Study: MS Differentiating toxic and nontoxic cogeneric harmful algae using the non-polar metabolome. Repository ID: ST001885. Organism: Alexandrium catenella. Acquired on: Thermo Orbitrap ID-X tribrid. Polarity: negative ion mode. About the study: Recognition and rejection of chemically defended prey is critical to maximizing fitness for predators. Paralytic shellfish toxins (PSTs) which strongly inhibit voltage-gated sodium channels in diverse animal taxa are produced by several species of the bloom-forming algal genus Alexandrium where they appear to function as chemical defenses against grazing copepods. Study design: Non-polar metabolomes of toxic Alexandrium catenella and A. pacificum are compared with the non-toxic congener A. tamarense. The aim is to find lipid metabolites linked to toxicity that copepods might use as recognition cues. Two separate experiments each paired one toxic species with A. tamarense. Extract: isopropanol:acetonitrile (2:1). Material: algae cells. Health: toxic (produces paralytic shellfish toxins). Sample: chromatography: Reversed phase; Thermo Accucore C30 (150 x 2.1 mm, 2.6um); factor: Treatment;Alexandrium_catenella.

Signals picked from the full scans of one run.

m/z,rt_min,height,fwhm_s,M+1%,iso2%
1229.633,1.35,2.0e5,4,77,41
239.068,1.35,1.5e5,8,-,-
554.333,1.35,1.4e5,9,-,-
367.191,1.35,8.8e4,5,-,-
811.350,1.35,8.5e4,5,-,-
413.182,1.36,1.0e5,14,-,-
623.256,1.37,2.3e5,9,-,-
547.260,1.38,1.7e5,7,-,-
373.202,1.38,1.5e5,10,-,-
610.287,1.38,1.2e5,8,-,-
671.256,1.38,9.9e4,6,-,-
652.297,1.39,1.4e5,8,55,-
325.238,1.39,1.2e5,12,-,-
573.274,1.39,2.1e5,8,-,-
657.206,1.39,1.0e5,8,-,-
197.808,1.40,5.3e5,2,-,-
195.811,1.40,4.8e5,3,-,-
670.117,1.40,2.6e5,3,-,-
199.805,1.40,2.3e5,3,-,-
672.114,1.40,2.3e5,3,-,-
627.211,1.40,1.5e5,8,-,-
493.227,1.40,1.0e5,7,37,-
624.259,1.40,9.9e4,7,-,-
634.140,1.40,9.2e4,8,-,-
528.258,1.41,2.7e5,9,-,-
833.403,1.41,2.4e5,8,43,-
1055.536,1.41,2.3e5,7,57,-
1019.559,1.41,1.7e5,7,73,-
667.264,1.42,2.0e5,9,-,-
355.191,1.42,8.4e4,6,-,-
293.213,1.42,8.4e4,8,-,-
685.239,1.43,1.8e5,7,35,-
819.457,1.43,1.7e5,4,41,-
658.204,1.43,1.4e5,8,-,-
173.435,1.43,1.3e5,17,-,-
277.145,1.43,1.2e5,8,-,-
1051.707,1.44,5.2e5,7,66,28
1016.617,1.44,3.0e5,8,-,-
279.164,1.44,1.6e5,8,-,-
671.163,1.44,1.1e5,10,-,-
1089.681,1.44,9.8e4,4,57,-
253.093,1.44,9.8e4,8,-,-
1255.649,1.44,9.4e4,3,77,-
535.273,1.44,9.2e4,8,-,-
645.343,1.45,4.0e5,8,48,-
558.288,1.45,3.9e5,8,10,-
323.168,1.45,1.9e5,13,-,-
805.326,1.45,1.5e5,15,51,-
558.327,1.46,1.8e5,9,48,-
635.214,1.46,1.5e5,7,-,-
835.467,1.46,1.3e5,7,54,-
273.187,1.46,1.2e5,9,-,-
173.436,1.46,1.1e5,4,-,-
568.963,1.46,9.1e4,6,-,-
1068.583,1.46,9.0e4,4,-,-
1363.883,1.47,1.2e5,4,102,42
1087.684,1.47,1.1e5,7,60,-
699.360,1.47,9.0e4,9,-,-
197.808,1.48,1.8e5,4,-,-
195.811,1.48,1.7e5,4,-,-
1017.620,1.48,1.7e5,8,-,-
478.272,1.49,3.1e5,9,32,-
548.273,1.49,1.7e5,7,-,-
379.156,1.49,1.4e5,10,-,-
813.353,1.49,1.2e5,8,52,-
313.175,1.50,2.9e5,9,-,-
735.336,1.50,1.5e5,7,49,-
511.292,1.50,1.5e5,4,-,-
508.314,1.50,1.3e5,8,24,-
300.067,1.50,9.0e4,3,-,-
1011.536,1.51,1.5e5,7,74,-
748.374,1.51,9.0e4,8,-,-
721.365,1.51,2.3e5,6,44,-
233.155,1.51,2.1e5,7,-,-
1206.701,1.51,1.7e5,4,58,-
574.286,1.51,1.4e5,7,-,-
551.195,1.51,1.3e5,8,-,-
487.020,1.51,1.0e5,14,-,-
547.269,1.52,4.9e5,8,-,-
823.467,1.52,4.8e5,7,51,14
405.228,1.52,8.5e4,7,-,-
580.349,1.53,3.7e5,9,40,-
376.249,1.53,2.6e5,7,-,-
549.266,1.53,1.8e5,7,-,-
291.161,1.53,1.6e5,8,-,-
1025.479,1.53,1.1e5,9,50,-
623.344,1.53,9.3e4,4,-,-
1018.632,1.54,3.9e5,6,52,22
536.233,1.54,3.2e5,7,-,-
688.425,1.54,3.2e5,6,48,-
412.226,1.54,2.1e5,7,38,44
556.348,1.54,1.4e5,8,31,-
545.748,1.54,1.2e5,7,-,-
481.258,1.55,1.4e5,8,-,-
312.168,1.55,1.4e5,9,-,-
643.289,1.55,1.1e5,9,-,-
383.280,1.55,1.0e5,9,-,-
496.306,1.56,4.6e5,8,25,-
511.292,1.56,1.9e5,4,32,-
546.743,1.56,1.4e5,7,-,-
